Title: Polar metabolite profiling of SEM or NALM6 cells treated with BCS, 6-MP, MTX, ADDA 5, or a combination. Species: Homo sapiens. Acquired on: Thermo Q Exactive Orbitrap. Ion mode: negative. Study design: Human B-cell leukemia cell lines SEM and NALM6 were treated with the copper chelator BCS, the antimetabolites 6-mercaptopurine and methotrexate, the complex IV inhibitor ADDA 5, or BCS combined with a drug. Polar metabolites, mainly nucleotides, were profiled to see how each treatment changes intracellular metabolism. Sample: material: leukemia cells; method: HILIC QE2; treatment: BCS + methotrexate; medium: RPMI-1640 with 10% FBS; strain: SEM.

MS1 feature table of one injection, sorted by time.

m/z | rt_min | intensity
191.021 | 3.73 | 6.0e5
108.996 | 3.73 | 5.9e5
105.021 | 3.73 | 5.5e5
231.955 | 3.73 | 4.0e5
116.965 | 3.73 | 3.1e5
325.020 | 3.73 | 2.3e5
263.955 | 3.73 | 2.2e5
156.967 | 3.75 | 1.2e6
80.980 | 3.75 | 5.4e5
367.981 | 3.75 | 4.7e5
306.844 | 3.75 | 4.3e5
426.705 | 3.75 | 4.1e5
308.960 | 3.75 | 4.1e5
106.737 | 3.75 | 4.0e5
258.025 | 3.75 | 3.8e5
172.955 | 3.75 | 3.5e5
394.760 | 3.77 | 1.0e6
340.954 | 3.78 | 2.2e6
395.178 | 3.78 | 1.3e6
154.072 | 3.78 | 1.1e6
152.984 | 3.78 | 8.7e5
275.987 | 3.78 | 8.5e5
307.129 | 3.78 | 5.9e5
233.977 | 3.78 | 5.3e5
335.947 | 3.78 | 5.0e5
139.031 | 3.78 | 4.7e5
155.990 | 3.78 | 4.6e5
127.969 | 3.78 | 4.5e5
295.964 | 3.80 | 3.2e5
258.092 | 3.80 | 2.3e6
187.961 | 3.80 | 7.4e5
258.027 | 3.80 | 5.9e5
339.961 | 3.83 | 2.2e6
153.008 | 3.83 | 1.5e6
200.957 | 3.83 | 1.4e6
394.916 | 3.83 | 6.7e5
366.969 | 3.83 | 6.6e5
395.022 | 3.83 | 6.4e5
394.757 | 3.85 | 1.9e6
108.977 | 3.85 | 8.6e5
150.991 | 3.85 | 7.3e5
279.099 | 3.85 | 6.4e5
384.943 | 3.85 | 5.8e5
413.085 | 3.85 | 4.2e5
261.958 | 3.87 | 1.8e6
302.966 | 3.87 | 1.2e6
153.990 | 3.87 | 1.2e6
141.956 | 3.87 | 8.8e5
594.979 | 3.87 | 8.0e5
257.950 | 3.87 | 7.9e5
244.007 | 3.87 | 7.6e5
245.972 | 3.87 | 5.4e5
288.974 | 3.87 | 5.1e5
586.993 | 3.87 | 4.0e5
395.168 | 3.90 | 1.7e6
185.961 | 3.90 | 1.5e6
416.948 | 3.90 | 7.0e5
307.125 | 3.90 | 6.3e5
395.008 | 3.92 | 1.4e6
229.999 | 3.92 | 1.1e6
155.964 | 3.92 | 1.1e6
230.996 | 3.92 | 8.2e5
258.020 | 3.92 | 8.0e5
233.977 | 3.92 | 7.6e5
275.013 | 3.92 | 7.0e5
293.953 | 3.92 | 5.3e5
259.971 | 3.95 | 1.1e6
144.960 | 3.95 | 9.3e5
113.962 | 3.95 | 9.1e5
87.996 | 3.95 | 8.7e5
259.872 | 3.95 | 7.7e5
259.966 | 3.95 | 7.5e5
140.052 | 3.95 | 7.2e5
192.031 | 3.97 | 1.9e6
230.067 | 3.97 | 1.6e6
108.004 | 3.97 | 1.1e6
227.011 | 3.97 | 5.6e5
153.990 | 3.99 | 1.6e6
246.969 | 3.99 | 9.8e5
258.016 | 3.99 | 9.2e5
394.751 | 4.01 | 1.8e6
127.973 | 4.02 | 1.7e6
129.032 | 4.02 | 1.5e6
109.989 | 4.02 | 8.9e5
309.993 | 4.02 | 8.8e5
258.008 | 4.04 | 1.2e6
395.016 | 4.04 | 9.2e5
395.022 | 4.04 | 1.6e6
257.949 | 4.04 | 1.4e6
155.990 | 4.04 | 6.4e5
302.015 | 4.04 | 5.2e5
261.974 | 4.07 | 1.9e6
198.015 | 4.07 | 1.4e6
185.962 | 4.07 | 1.2e6
87.996 | 4.07 | 1.0e6
289.983 | 4.07 | 8.3e5
281.078 | 4.09 | 1.9e6
394.923 | 4.09 | 1.3e6
218.991 | 4.09 | 1.3e6
259.872 | 4.09 | 8.8e5
